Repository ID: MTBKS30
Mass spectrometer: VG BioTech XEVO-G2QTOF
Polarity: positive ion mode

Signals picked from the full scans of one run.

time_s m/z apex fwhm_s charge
146 89.107 2.0e3 5 1
146 89.038 1.3e3 4 -
146 72.081 8.8e2 5 -
146 107.048 2.3e2 5 -
146 115.088 2.2e2 6 -
146 114.093 5.8e1 2 -
147 90.041 1.4e2 3 -
147 236.104 2.3e1 5 -
149 90.108 7.1e1 3 -
149 89.041 2.0e2 1 -
151 135.042 2.4e2 1 -
152 89.109 1.2e2 1 -
153 89.103 5.8e1 2 -
159 163.039 1.3e3 2 -
161 177.053 1.1e3 4 -
161 89.107 6.5e1 2 -
163 145.027 7.4e2 4 -
168 188.070 5.4e2 3 -
168 146.059 4.7e2 3 -
174 146.036 6.6e1 3 -
175 177.055 2.4e3 4 1
175 145.028 1.1e3 4 1
175 248.128 2.9e2 2 1
175 89.040 1.6e2 3 -
175 89.109 1.6e2 2 -
175 89.105 8.1e1 4 -
175 72.081 6.6e1 4 -
175 265.155 1.6e3 4 -
175 117.033 3.8e2 3 -
175 115.087 1.0e2 4 -
175 106.042 2.7e1 2 -
176 149.060 1.6e2 3 -
185 163.038 5.7e3 6 1
185 145.028 2.6e3 6 1
185 135.044 1.9e3 6 1
185 89.038 1.1e3 5 1
185 77.037 7.9e1 7 -
186 117.033 1.6e3 5 1
186 79.056 5.9e1 5 -
186 136.043 1.3e2 5 -
198 595.180 3.3e2 2 -
199 457.112 1.4e2 2 -
199 577.160 1.1e2 2 -
204 117.034 5.0e2 5 -
205 163.039 2.9e3 4 1
205 145.028 9.3e2 4 -
205 135.043 5.3e2 4 -
205 89.038 4.0e2 3 -
210 96.081 3.3e2 4 -
210 94.063 8.6e1 3 -
210 240.160 4.5e3 3 1
210 140.107 2.0e3 3 -
210 112.075 8.9e2 3 -
216 86.096 8.7e2 4 1
216 87.095 6.1e1 3 -
216 235.181 1.3e3 4 -
216 236.181 1.7e2 3 -
216 237.189 7.0e1 2 -
221 177.055 1.9e2 3 -
222 117.033 2.4e2 1 -
222 146.031 3.4e1 2 -
225 131.049 3.9e2 4 -
230 91.054 1.4e2 3 -
230 224.164 4.3e3 2 1
230 124.112 1.5e3 2 -
230 93.070 5.0e2 2 -
232 473.169 2.1e2 6 -
232 584.202 2.1e2 5 -
232 633.213 1.5e2 4 -
233 648.213 1.6e4 5 1
233 630.201 7.1e3 5 -
233 509.181 3.3e3 4 1
233 491.174 1.2e3 4 -
233 122.027 5.5e2 4 -
233 473.148 1.9e2 5 -
233 147.077 1.8e2 5 -
233 651.199 1.7e2 6 -
233 147.084 1.1e2 5 -
233 541.144 7.3e1 5 -
234 613.184 1.1e2 5 -
234 632.159 7.8e1 5 -
234 511.202 7.1e1 6 -
237 649.199 2.0e2 2 -
239 493.181 7.4e1 2 -
240 511.196 6.2e1 4 -
240 650.225 7.6e2 2 1
247 287.055 2.5e4 4 1
247 449.108 6.3e3 4 1
247 153.018 5.0e2 4 -
247 290.069 4.1e1 6 -
247 161.022 6.5e1 2 -
248 135.044 1.4e2 4 -
250 287.004 6.2e1 4 -
252 451.110 9.6e1 3 -
255 449.120 1.6e2 2 -
260 650.226 1.1e3 3 -
264 652.249 1.1e2 5 -
267 648.213 7.0e3 3 1
267 630.201 3.9e2 3 -
267 509.184 8.3e2 4 -
267 122.027 4.8e2 3 -
267 651.190 1.1e2 2 -
267 527.195 7.8e1 3 -
268 651.218 1.5e2 4 -
271 630.201 2.2e3 4 1
271 509.179 1.0e3 6 1
271 491.168 5.0e2 4 -
271 481.190 1.0e2 8 -
273 122.027 3.7e2 3 -
277 286.052 1.0e2 2 -
280 648.211 2.0e3 3 -
280 509.181 1.6e3 3 1
280 630.202 1.4e3 3 -
280 632.203 2.3e2 6 -
287 451.144 1.3e2 4 -
287 423.142 5.4e1 9 -
287 443.165 4.0e1 4 -
288 648.212 2.0e4 4 1
288 509.181 3.6e3 4 1
288 527.191 2.5e3 4 1
288 122.026 2.1e3 4 -
288 481.184 9.0e2 5 1
288 491.173 5.5e2 5 -
288 630.201 5.3e2 6 -
288 463.182 3.2e2 5 -
288 473.167 2.6e2 4 -
288 463.162 1.8e2 2 -
288 124.024 1.6e2 4 -
289 88.038 1.5e2 4 -
289 329.153 4.7e1 6 -
292 429.147 3.7e1 4 -
292 159.084 5.9e1 4 -
292 482.204 3.7e1 5 -
293 651.203 1.7e2 4 -
293 463.170 1.4e2 4 -
293 473.165 1.3e2 3 -
293 482.185 7.2e1 3 -
294 630.202 1.3e3 3 1
294 510.189 4.7e2 4 -
294 499.194 2.6e2 3 -
294 463.186 1.8e2 3 -
294 631.224 1.2e2 4 -
294 485.176 9.9e1 3 -
294 465.149 8.5e1 3 -
298 383.164 2.3e1 7 -
298 608.153 2.4e2 8 -
299 509.163 1.8e2 8 -
300 527.185 2.2e2 5 -
307 510.183 8.0e2 5 -
307 173.096 3.0e2 6 -
307 147.081 2.3e2 3 -
307 155.086 2.0e2 10 -
308 463.187 5.8e1 5 -
308 482.190 1.0e2 3 -
309 481.188 1.4e2 14 -
310 509.182 3.6e3 8 1
310 492.164 1.9e2 4 -
310 511.199 1.2e2 9 1
310 185.098 4.0e1 6 -
311 491.171 5.0e2 10 -
311 473.163 3.6e2 5 -
311 373.184 5.7e1 6 -
313 445.160 8.4e1 5 -
314 511.218 4.0e1 5 -
316 493.191 3.9e2 3 -
316 475.182 2.3e2 4 -
316 157.098 4.0e1 6 -
317 465.196 1.2e2 2 -
322 481.177 3.7e2 9 1
322 463.170 1.5e2 9 -
322 423.151 5.8e1 7 -
323 527.193 2.5e3 11 1
323 509.183 5.8e2 11 -
323 463.185 1.2e2 5 -
323 445.157 5.8e1 10 -
324 491.171 1.4e2 9 -
325 171.078 8.1e1 8 -
325 492.173 9.4e1 7 -
325 529.214 9.1e1 8 -
325 485.171 5.8e1 5 -
326 171.084 6.7e1 10 -
328 509.174 5.4e2 9 1
330 215.109 4.3e1 8 -
330 195.080 3.8e1 10 -
330 467.179 3.7e1 8 -
331 510.197 9.7e1 6 -
338 674.223 3.8e2 2 -
338 164.038 1.6e2 2 -
341 509.186 7.9e2 4 -
341 492.172 8.4e1 3 -
343 492.158 5.5e1 5 -
343 493.176 4.8e1 4 -
344 171.082 9.7e1 5 -
349 609.170 6.3e2 5 -
349 493.198 1.6e2 5 -
351 611.190 2.7e1 7 -
352 483.201 1.3e3 9 1
353 609.154 7.6e2 3 1
353 494.185 1.3e2 7 -
353 591.164 1.1e2 5 -
